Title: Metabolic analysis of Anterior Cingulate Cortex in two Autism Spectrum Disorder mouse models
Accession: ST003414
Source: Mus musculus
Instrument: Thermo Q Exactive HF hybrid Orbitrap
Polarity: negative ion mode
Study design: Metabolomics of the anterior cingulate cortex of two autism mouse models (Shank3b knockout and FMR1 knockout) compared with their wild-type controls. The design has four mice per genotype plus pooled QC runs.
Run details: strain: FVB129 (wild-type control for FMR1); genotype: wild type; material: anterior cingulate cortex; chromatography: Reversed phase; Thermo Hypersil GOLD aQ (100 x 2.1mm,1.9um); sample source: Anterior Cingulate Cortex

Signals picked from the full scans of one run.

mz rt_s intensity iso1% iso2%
423.275 881 6.8e5 - -
231.212 881 4.3e5 - -
200.990 881 3.4e5 - -
523.219 882 1.0e6 49 -
156.359 882 9.7e5 - -
461.292 882 9.7e5 - -
479.142 882 9.6e5 - -
436.254 882 9.2e5 - -
449.219 882 7.7e5 - -
478.214 882 7.5e5 - -
479.212 882 7.3e5 - -
156.363 882 6.3e5 - -
454.214 882 5.8e5 - -
492.230 882 5.5e5 - -
1084.798 882 4.8e5 - -
425.220 882 4.5e5 - -
536.239 882 4.3e5 - -
156.610 882 3.8e5 - -
526.295 883 8.3e5 - -
1060.797 883 7.4e5 - -
967.635 883 7.1e5 - -
366.201 883 5.4e5 - -
783.400 883 4.5e5 - -
131.945 883 4.0e5 - -
928.630 883 7.7e5 - -
638.369 883 6.2e5 - -
970.637 883 4.6e5 - -
624.353 883 3.3e5 - -
583.474 884 9.1e5 - -
592.362 884 4.8e5 - -
153.016 884 3.8e5 - -
341.251 885 8.4e5 - -
713.353 885 7.1e5 - -
368.281 885 7.1e5 - -
567.463 885 6.3e5 - -
456.194 885 4.9e5 - -
757.334 885 3.5e5 - -
146.025 885 2.8e5 - -
115.943 885 2.7e5 - -
726.422 885 7.3e5 - -
384.261 885 7.3e5 - -
280.652 885 7.0e5 - -
277.825 885 6.8e5 - -
437.292 885 6.5e5 - -
800.579 885 6.2e5 - -
277.218 885 4.8e5 - -
451.255 885 4.5e5 - -
455.196 885 4.2e5 - -
846.623 885 2.5e5 - -
604.363 886 7.8e5 - -
740.438 886 4.2e5 - -
564.332 886 3.7e5 - -
720.410 886 3.7e5 - -
842.484 886 3.0e5 - -
832.572 886 2.2e5 - -
138.587 887 7.9e5 - -
592.327 887 7.1e5 32 -
680.237 887 4.7e5 - -
525.184 887 4.4e5 - -
638.332 887 4.2e5 - -
841.581 887 4.0e5 - -
494.326 887 3.6e5 - -
315.255 887 3.5e5 - -
554.594 887 3.3e5 - -
114.934 887 3.2e5 - -
115.898 887 2.8e5 - -
532.302 887 2.8e5 - -
556.327 887 2.4e5 - -
652.347 887 2.2e5 - -
791.565 887 1.8e5 - -
431.219 887 1.8e5 - -
1049.682 888 8.6e5 57 -
530.302 888 6.5e5 - -
626.278 888 5.9e5 - -
636.351 888 5.8e5 35 -
681.236 888 5.0e5 52 -
554.112 888 4.9e5 - -
491.240 888 3.4e5 - -
260.046 888 3.3e5 - -
276.054 888 3.3e5 - -
138.591 888 3.2e5 - -
624.317 888 3.1e5 - -
277.051 888 2.6e5 - -
138.838 888 2.3e5 - -
115.923 888 2.1e5 - -
374.240 888 2.0e5 - -
636.388 888 2.0e5 - -
604.331 888 1.8e5 - -
537.235 888 1.7e5 - -
606.342 888 1.4e5 - -
664.384 889 7.7e5 - -
158.939 889 7.6e5 - -
762.567 889 4.6e5 - -
488.251 889 4.5e5 - -
620.358 889 4.2e5 - -
307.042 889 3.8e5 - -
578.311 889 3.6e5 - -
130.018 889 3.3e5 - -
443.247 889 3.1e5 - -
419.245 889 3.1e5 - -
375.236 889 2.9e5 - -
203.946 889 2.8e5 - -
418.248 889 2.5e5 - -
311.260 889 2.5e5 - -
174.024 889 2.5e5 - -
421.239 889 2.4e5 - -
162.044 889 2.3e5 - -
275.058 889 2.2e5 - -
373.258 889 2.1e5 - -
176.020 889 2.1e5 - -
152.996 889 2.0e5 - -
175.021 889 1.9e5 - -
243.958 889 1.7e5 - -
115.925 889 1.4e5 - -
238.969 889 1.3e5 - -
696.411 890 9.2e5 36 -
159.940 890 8.9e5 - -
355.322 890 8.8e5 27 -
444.244 890 6.8e5 - -
435.134 890 6.7e5 39 -
445.240 890 6.2e5 37 -
358.297 890 5.5e5 - -
298.276 890 4.3e5 - -
387.148 890 4.1e5 - -
161.936 890 4.1e5 - -
250.145 890 3.6e5 - -
666.398 890 3.4e5 - -
163.040 890 3.2e5 - -
712.442 890 2.9e5 - -
487.255 890 2.9e5 - -
141.929 890 2.9e5 - -
603.450 890 2.6e5 - -
149.025 890 2.3e5 - -
430.159 890 2.3e5 - -
562.317 890 2.2e5 - -
420.244 890 2.2e5 - -
231.051 890 2.2e5 - -
133.010 890 2.1e5 - -
283.111 890 2.1e5 - -
218.958 890 2.1e5 - -
688.350 890 2.0e5 - -
196.027 890 1.9e5 - -
463.252 890 1.9e5 - -
135.895 890 1.8e5 - -
639.224 890 1.8e5 - -
304.053 890 1.7e5 - -
148.028 890 1.7e5 - -
143.925 890 1.7e5 - -
287.223 890 1.6e5 - -
710.428 891 8.8e5 36 -
680.415 891 5.1e5 42 -
431.155 891 4.3e5 33 -
313.221 891 4.1e5 - -
766.454 891 3.5e5 37 -
338.271 891 2.2e5 - -
550.316 891 2.1e5 - -
115.945 891 1.8e5 - -
229.943 891 1.8e5 - -
622.337 891 1.8e5 - -
650.404 891 1.7e5 - -
220.179 891 1.4e5 - -
353.216 892 6.3e5 - -
601.364 892 5.5e5 37 -
645.390 892 4.5e5 - -
323.260 892 3.0e5 - -
664.420 892 2.9e5 - -
618.379 892 2.8e5 - -
348.246 892 2.1e5 - -
480.142 892 1.8e5 - -
838.559 892 1.6e5 - -
676.384 892 1.5e5 - -
962.490 892 1.4e5 - -
549.403 892 1.2e5 - -
678.400 892 6.5e5 48 -
536.300 892 6.3e5 - -
690.399 892 4.8e5 - -
916.974 892 4.3e5 68 -
602.345 892 2.9e5 - -
726.458 892 2.8e5 - -
826.489 892 2.1e5 - -
590.347 892 2.0e5 - -
544.305 892 2.0e5 - -
622.375 892 1.5e5 - -
750.566 893 8.3e5 - -
421.137 893 4.8e5 - -
704.415 893 4.1e5 - -
585.306 893 2.7e5 - -
431.318 893 2.5e5 - -
944.480 893 2.3e5 - -
566.348 894 8.0e5 - -
1091.487 894 4.6e5 - -
652.294 894 3.5e5 - -
552.332 895 6.6e5 - -
392.235 895 5.0e5 - -
641.464 896 1.0e6 - -
628.415 896 9.9e5 56 -
389.251 896 9.6e5 - -
583.472 896 5.5e5 - -
826.597 896 5.3e5 - -
630.377 896 4.3e5 - -
